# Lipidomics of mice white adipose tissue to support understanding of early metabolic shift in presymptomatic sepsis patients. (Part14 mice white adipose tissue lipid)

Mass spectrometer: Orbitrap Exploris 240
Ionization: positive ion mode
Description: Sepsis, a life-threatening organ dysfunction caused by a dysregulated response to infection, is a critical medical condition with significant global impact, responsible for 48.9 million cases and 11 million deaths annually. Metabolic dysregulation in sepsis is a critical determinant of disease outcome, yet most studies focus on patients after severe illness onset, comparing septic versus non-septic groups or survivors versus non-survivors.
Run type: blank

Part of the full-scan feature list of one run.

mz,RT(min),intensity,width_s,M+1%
203.086,6.15,5.6e6,6,-
852.166,6.15,5.0e6,6,53
891.277,6.15,3.9e6,5,-
371.101,6.15,3.5e6,6,35
268.978,6.15,3.3e6,6,-
864.267,6.15,2.8e6,8,74
225.043,6.15,2.1e6,5,-
212.566,6.15,2.1e6,7,-
850.251,6.16,1.4e9,7,80
878.283,6.16,4.1e7,8,83
202.078,6.16,2.1e7,7,16
815.214,6.16,1.2e7,6,-
871.180,6.16,1.0e7,7,79
816.214,6.16,1.0e7,5,70
355.070,6.16,7.6e6,6,28
299.062,6.16,4.7e6,6,21
359.028,6.16,3.7e6,7,31
877.262,6.16,3.2e6,7,-
445.120,6.16,3.0e6,6,-
906.314,6.17,3.3e7,7,83
892.300,6.17,1.5e7,7,83
852.335,6.17,4.2e6,6,-
285.010,6.17,2.3e6,6,-
446.121,6.17,2.1e6,5,-
852.110,6.18,2.1e6,4,-
857.202,6.19,2.2e6,8,-
626.216,6.26,1.7e7,6,60
702.214,6.30,4.1e7,7,67
685.187,6.30,1.1e7,6,67
595.137,6.30,9.5e6,6,58
744.260,6.30,3.2e6,7,75
730.245,6.31,7.9e6,7,68
723.143,6.31,4.3e6,7,63
754.562,6.33,5.4e6,5,49
698.499,6.33,3.8e6,6,52
864.228,6.33,2.0e6,5,63
836.199,6.34,6.3e6,7,77
912.197,6.34,2.0e6,7,81
626.216,6.45,1.1e7,9,60
563.074,6.54,2.9e6,6,55
702.214,6.55,1.7e8,6,67
595.137,6.55,3.3e7,6,56
667.177,6.55,1.5e7,6,64
723.143,6.55,1.0e7,8,68
202.078,6.55,3.4e6,6,14
758.276,6.55,3.0e6,7,-
759.277,6.55,2.5e6,6,65
707.169,6.56,1.2e7,8,62
744.260,6.56,1.1e7,8,61
685.187,6.56,8.8e6,6,65
651.145,6.56,2.9e6,6,59
579.106,6.56,2.4e6,6,45
728.230,6.56,2.3e6,5,-
759.588,6.56,2.2e6,6,52
730.245,6.57,2.8e7,8,67
738.647,6.96,5.7e6,8,46
744.260,7.17,2.0e8,7,69
772.292,7.17,6.4e6,7,76
202.078,7.17,3.4e6,6,11
667.177,7.17,2.7e6,7,65
800.323,7.17,2.4e6,8,74
536.165,7.20,1.3e7,7,50
760.201,7.20,4.4e6,7,76
760.201,7.51,5.7e7,7,71
816.264,7.51,6.6e6,7,76
908.293,7.51,4.4e6,8,86
894.277,7.51,3.9e6,8,84
817.194,7.51,2.8e6,8,80
852.230,7.52,2.0e7,8,78
880.262,7.52,8.3e6,8,78
857.185,7.52,3.2e6,8,79
873.160,7.53,2.8e6,8,74
836.199,7.53,2.8e6,7,81
776.232,7.64,3.1e7,7,74
804.264,7.64,9.1e6,8,74
781.187,7.64,4.5e6,7,70
669.156,7.64,3.8e6,8,65
741.195,7.65,2.0e7,7,71
797.162,7.65,3.8e6,7,74
818.279,7.65,3.2e6,7,78
700.234,7.81,5.6e7,7,66
728.266,7.81,3.2e6,7,67
945.199,8.00,6.2e6,9,-
924.174,8.00,3.9e6,9,-
359.029,8.00,3.7e6,9,35
816.214,8.00,2.8e6,8,69
202.078,8.01,1.7e7,8,9
946.201,8.01,6.3e6,8,-
891.232,8.01,4.2e6,5,74
980.333,8.02,3.4e7,8,92
952.301,8.02,3.3e7,8,-
953.303,8.02,3.2e7,8,82
949.196,8.02,2.2e6,6,41
939.287,8.02,2.0e6,9,-
356.070,8.02,2.0e6,8,-
966.317,8.03,1.1e7,9,84
890.234,8.03,4.6e6,7,-
203.086,8.03,4.2e6,10,-
926.171,8.03,4.0e6,8,55
815.214,8.03,4.0e6,9,-
299.062,8.03,3.4e6,8,-
924.270,8.04,8.8e8,8,88
889.233,8.04,4.6e6,8,-
925.174,8.04,4.2e6,8,-
744.175,8.04,4.2e6,8,62
268.978,8.04,2.8e6,8,-
850.251,8.05,1.3e7,9,-
851.252,8.05,1.1e7,9,-
931.267,8.05,1.1e7,8,30
947.198,8.05,5.6e6,8,53
853.250,8.05,4.7e6,6,-
951.281,8.05,2.2e6,9,-
653.124,8.05,2.1e6,9,48
925.113,8.05,2.1e6,4,77
429.089,8.05,2.0e6,8,-
355.070,8.06,3.7e6,10,-
965.297,8.06,3.0e6,9,-
743.175,8.07,5.2e6,9,-
752.607,8.11,4.0e6,9,-
753.613,8.13,5.7e7,9,45
909.295,8.13,9.2e6,8,-
911.292,8.13,4.5e6,8,-
873.160,8.15,3.4e6,8,-
852.230,8.16,2.4e7,8,78
910.293,8.16,8.4e6,8,-
894.278,8.16,5.0e6,8,80
875.159,8.16,2.7e6,8,55
912.292,8.16,2.2e6,8,-
880.262,8.17,1.2e7,7,82
908.293,8.17,1.2e7,9,-
817.192,8.17,3.3e6,7,77
857.185,8.18,4.3e6,8,86
874.161,8.18,2.7e6,8,-
776.233,8.25,4.1e6,10,71
910.218,8.32,2.0e6,8,86
700.235,8.35,5.2e6,8,64
638.270,8.47,2.5e6,7,56
954.154,8.69,2.7e6,9,90
700.235,8.72,3.9e6,15,67
1104.171,8.94,3.3e6,12,104
818.279,9.51,1.3e8,8,77
846.311,9.53,5.4e6,7,83
926.251,9.53,4.1e6,10,82
202.078,9.53,3.1e6,8,11
874.342,9.54,2.6e6,8,-
610.184,9.55,1.8e7,8,53
894.186,9.56,1.5e7,9,87
1105.171,9.74,2.1e6,10,95
922.218,9.81,7.9e6,10,77
890.283,9.81,3.2e6,9,86
834.220,9.82,2.3e7,8,79
950.249,9.82,2.8e6,9,91
915.116,9.83,3.0e6,8,90
894.187,9.84,4.1e7,9,86
936.234,9.84,4.0e6,9,84
1012.268,10.14,3.5e6,9,95
984.237,10.15,9.2e6,9,91
1044.204,10.28,9.0e6,11,101
1100.266,10.28,2.5e6,9,92
774.253,10.39,3.6e7,8,74
862.251,10.40,7.0e6,10,-
863.252,10.40,6.7e6,9,78
876.267,10.41,3.0e6,10,78
817.193,10.42,7.1e6,10,67
855.150,10.43,3.9e6,11,86
834.220,10.44,7.7e7,10,75
840.218,10.44,2.0e6,10,-
998.152,10.47,4.0e6,10,81
1020.219,10.47,3.7e6,11,-
1031.318,10.47,2.9e6,11,51
999.396,10.48,2.6e6,8,-
299.062,10.48,2.4e6,11,-
1029.319,10.49,1.2e7,9,-
355.070,10.49,2.7e6,10,-
965.250,10.49,2.3e6,9,77
1054.352,10.50,2.2e7,10,100
1000.178,10.50,3.0e6,11,52
999.180,10.50,2.9e6,11,-
998.289,10.51,5.7e8,10,94
1040.335,10.51,7.1e6,9,91
1021.217,10.51,4.1e6,10,58
1000.397,10.51,2.5e6,8,60
202.078,10.52,1.3e7,12,-
1019.218,10.52,4.2e6,11,-
359.028,10.52,3.0e6,10,-
1001.150,10.52,2.3e6,10,-
1026.320,10.53,1.9e7,10,97
708.512,10.53,1.0e7,8,44
1030.319,10.53,6.7e6,10,-
764.574,10.53,3.4e6,10,74
203.086,10.53,3.4e6,11,-
964.252,10.53,2.4e6,11,-
736.543,10.54,7.8e7,10,53
663.454,10.54,1.9e7,10,42
680.480,10.54,1.4e7,9,46
685.436,10.54,3.2e6,8,40
963.252,10.54,2.2e6,12,-
722.528,10.56,5.5e6,10,52
750.559,10.56,2.4e6,8,-
1398.990,10.56,2.0e6,10,110
984.237,10.70,8.3e6,11,96
834.220,10.89,5.5e6,10,77
1044.204,11.17,3.9e6,26,97
834.220,11.39,2.3e7,11,79
712.289,11.43,2.6e6,10,62
1044.204,11.79,2.9e6,17,97
984.237,12.08,6.6e6,12,93
908.239,12.15,2.1e6,12,-
909.239,12.15,2.0e6,11,81
1044.204,12.21,3.1e6,13,102
684.203,12.25,1.2e7,11,66
668.263,12.53,2.0e6,10,58
892.298,12.54,8.7e7,11,85
948.361,12.54,2.3e6,11,88
202.078,12.55,2.1e6,12,-
920.330,12.56,3.2e6,10,88
911.237,12.63,4.6e6,11,54
908.239,12.65,1.0e7,11,91
964.301,12.66,2.3e6,10,95
1012.268,12.75,3.0e6,12,101
1040.299,12.76,4.2e6,12,96
1012.268,13.04,5.5e6,7,100
984.237,13.05,1.4e7,9,92
774.253,13.14,3.0e7,5,73
667.177,13.14,1.1e7,5,63
757.227,13.14,7.6e6,5,76
1128.370,13.17,6.6e7,4,107
1100.338,13.17,2.8e7,4,110
299.062,13.17,5.1e6,4,-
1037.269,13.17,4.6e6,4,-
268.978,13.17,3.9e6,4,-
285.010,13.17,2.6e6,4,-
1072.308,13.18,1.1e9,4,102
202.078,13.18,2.5e7,4,10
1114.350,13.18,1.4e7,4,93
1073.187,13.18,8.0e6,4,76
203.086,13.18,6.4e6,4,-
1113.334,13.18,5.9e6,3,-
1094.237,13.18,5.9e6,4,101
1038.271,13.18,5.4e6,3,87
355.070,13.18,4.8e6,4,27
1075.459,13.18,4.7e6,4,-
1093.236,13.18,4.6e6,4,-
359.029,13.18,4.5e6,4,31
1099.321,13.18,4.1e6,3,-
1191.316,13.18,2.7e6,4,73
1136.253,13.19,4.3e6,4,53
790.582,13.19,3.1e6,4,-
1040.300,13.21,2.0e7,4,87
969.209,13.21,5.3e6,3,50
967.210,13.21,4.8e6,3,-
968.211,13.21,4.7e6,5,-
984.237,13.22,2.5e7,9,91
1026.283,13.22,3.1e6,5,78
848.272,13.23,6.7e7,3,81
1012.267,13.23,4.7e6,3,88
1058.255,13.23,3.5e6,3,102
876.303,13.23,2.7e6,3,76
624.236,13.24,3.1e6,5,50
774.253,13.28,4.2e6,4,-
775.254,13.28,3.7e6,4,73
536.613,13.29,5.1e6,4,43
1100.267,13.37,8.8e6,5,106
908.239,13.37,8.1e6,3,88
1044.204,13.38,1.5e7,5,96
1134.254,13.39,9.8e6,6,103
1137.253,13.39,6.6e6,7,66
758.222,13.39,3.9e6,3,75
1072.234,13.39,2.9e6,5,96
1086.250,13.39,2.6e6,5,105
1190.316,13.40,3.8e6,6,-
744.206,13.41,4.8e6,3,63
924.270,13.42,6.2e6,4,-
925.271,13.42,5.9e6,4,86
1194.221,13.42,3.6e6,18,112
849.273,13.47,2.1e6,6,-
984.237,13.49,5.3e7,4,92
1040.299,13.49,1.5e7,4,91
786.307,13.49,1.0e7,4,71
1012.267,13.49,1.0e7,4,93
1026.284,13.49,6.7e6,4,90
991.188,13.49,4.3e6,4,63
990.183,13.49,3.8e6,4,-
1005.166,13.49,3.6e6,4,94
989.189,13.49,3.5e6,4,-
967.212,13.49,2.8e6,4,94
862.287,13.52,2.2e6,3,79
924.270,13.53,4.0e7,3,89
952.301,13.53,4.3e6,3,88
817.192,13.53,2.7e6,3,71
980.332,13.53,2.6e6,3,93
966.317,13.56,2.9e8,3,92
1022.380,13.56,9.5e6,3,96
995.348,13.56,4.6e6,3,88
994.348,13.56,4.5e6,3,-
1008.361,13.56,3.2e6,3,94
982.258,13.57,2.5e7,3,87
1038.320,13.57,6.0e6,3,93
893.299,13.59,3.4e6,5,76
892.298,13.59,3.3e6,3,-
268.978,13.60,2.2e6,5,-
1146.327,13.61,9.4e8,3,111
1202.389,13.61,6.9e7,3,113
202.078,13.61,2.3e7,4,12
1188.366,13.61,1.4e7,3,97
1147.159,13.61,7.1e6,3,96
1147.495,13.61,6.9e6,3,100
1167.255,13.61,6.0e6,3,101
1148.192,13.61,5.7e6,3,57
1147.461,13.61,5.3e6,3,77
1187.352,13.61,5.2e6,4,-
1147.194,13.61,4.5e6,3,-
355.070,13.61,3.8e6,4,36
359.029,13.61,3.8e6,5,22
299.061,13.61,3.3e6,4,-
1173.335,13.61,3.0e6,3,-
1111.292,13.61,3.0e6,3,108
1371.366,13.61,2.3e6,4,78
1174.356,13.62,2.3e7,3,86
203.086,13.62,5.0e6,4,-
1250.282,13.62,3.2e6,5,-
1251.284,13.63,4.4e6,6,85
924.270,13.64,1.5e7,4,92
980.333,13.64,2.4e6,3,77
680.480,13.64,2.4e6,59,-
758.222,13.65,3.4e7,4,72
591.496,13.65,1.3e7,4,38
1134.255,13.65,1.3e7,5,100
1190.312,13.65,8.5e6,3,119
1160.003,13.65,5.0e6,3,79
586.541,13.65,4.6e6,4,38
814.284,13.65,4.3e6,3,76
551.503,13.65,4.0e6,3,35
607.470,13.65,3.2e6,3,37
663.454,13.66,3.6e6,65,47
684.239,13.67,3.8e6,3,52
1133.274,13.67,2.9e6,3,-
1132.274,13.67,2.3e6,3,-
742.281,13.68,6.9e6,3,67
1386.194,13.69,3.3e6,6,134
1442.256,13.69,2.0e6,5,131
922.291,13.74,5.2e7,3,88
1352.206,13.74,4.4e6,3,129
1296.144,13.74,4.2e6,4,119
952.302,13.75,6.1e6,4,95
693.564,13.75,2.3e6,4,44
688.609,13.75,2.2e6,3,40
708.512,13.75,2.0e6,38,-
926.270,13.76,3.1e7,3,53
980.333,13.76,4.6e6,4,91
889.233,13.76,2.2e6,4,88
1058.256,13.79,2.8e6,6,100
1176.210,13.83,2.0e7,5,115
1236.177,13.83,1.9e7,4,113
1292.239,13.83,9.9e6,4,121
1074.288,13.83,9.5e6,3,101
1232.273,13.83,8.7e6,5,120
1087.161,13.83,4.9e6,3,102
1086.160,13.83,4.3e6,3,-
1264.206,13.83,2.8e6,4,115
1278.222,13.85,2.6e6,4,112
1026.193,13.88,3.5e7,3,100
1084.255,13.88,3.7e6,3,47
1082.255,13.88,3.2e6,4,98
698.255,13.89,2.9e6,4,58
1102.319,13.91,2.1e6,3,84
1276.408,13.92,6.2e7,3,125
1249.376,13.92,1.8e7,3,107
1248.374,13.92,1.4e7,3,-
1262.385,13.92,1.0e7,3,116
1074.288,13.92,1.0e7,5,103
737.546,13.92,1.0e7,61,30
1130.350,13.92,7.6e6,4,102
1221.532,13.92,5.2e6,3,99
1241.275,13.92,4.7e6,3,116
203.086,13.92,4.3e6,5,-
1221.489,13.92,3.7e6,4,-
1261.373,13.92,2.7e6,4,-
1247.355,13.92,2.6e6,4,-
1205.326,13.92,2.0e6,3,102
1220.346,13.93,6.8e8,3,119
202.078,13.93,1.7e7,4,9
1190.315,13.93,9.7e6,5,86
1117.243,13.93,4.9e6,4,89
1221.161,13.93,4.8e6,3,104
1116.243,13.93,3.9e6,4,-
1172.306,13.93,3.4e6,3,112
1311.195,13.93,2.5e6,3,84
355.070,13.93,2.3e6,5,39
1134.253,13.94,5.8e6,5,108
299.062,13.94,2.3e6,5,-
359.029,13.95,2.5e6,5,-
1040.336,13.97,2.1e8,3,100
1295.236,13.97,7.1e6,3,63
1292.239,13.97,6.9e6,3,127
1326.227,13.97,6.2e6,9,-
1330.225,13.97,4.5e6,9,-
1384.289,13.97,4.4e6,7,-
1386.291,13.97,2.2e6,6,-
1096.399,13.98,1.1e7,3,105
